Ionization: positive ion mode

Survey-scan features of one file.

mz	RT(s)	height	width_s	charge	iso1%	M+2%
159.968	1142	5.2e1	7	-	-	-
297.082	1143	7.2e1	28	-	-	-
281.050	1143	4.7e1	21	-	-	-
345.811	1143	4.3e1	16	-	-	-
344.810	1143	4.1e1	6	-	-	-
135.943	1143	3.8e1	31	-	-	-
145.926	1144	5.5e1	5	-	-	-
489.750	1145	4.7e1	7	-	-	-
149.936	1145	4.7e1	7	-	-	-
493.752	1145	3.3e1	4	-	-	-
338.813	1145	3.3e1	6	-	-	-
139.963	1146	6.2e1	12	-	-	-
125.967	1147	4.7e1	4	-	-	-
385.833	1147	3.8e1	4	-	-	-
258.877	1148	3.8e1	3	-	-	-
161.968	1148	3.4e1	14	-	-	-
341.813	1148	4.5e1	4	-	-	-
159.965	1149	5.8e1	5	-	-	-
140.952	1149	3.7e1	6	-	-	-
182.965	1150	1.3e2	11	-	-	-
142.959	1150	5.1e1	8	-	-	-
297.079	1151	7.0e1	7	-	-	-
125.964	1151	3.5e1	2	-	-	-
345.816	1153	4.4e1	13	-	-	-
386.845	1154	4.3e1	6	-	-	-
380.841	1155	6.3e1	8	-	-	-
147.941	1156	7.2e1	20	-	-	-
149.936	1156	4.1e1	5	-	-	-
258.883	1156	3.9e1	3	-	-	-
342.811	1157	4.2e1	4	-	-	-
345.808	1157	4.2e1	9	-	-	-
340.811	1157	3.3e1	14	-	-	-
344.806	1158	3.9e1	4	-	-	-
177.053	1159	3.9e1	15	-	-	-
487.743	1159	3.4e1	5	-	-	-
182.963	1162	1.1e2	6	-	-	-
144.964	1163	3.5e1	12	-	-	-
344.807	1163	3.4e1	6	-	-	-
342.815	1165	3.6e1	3	-	-	-
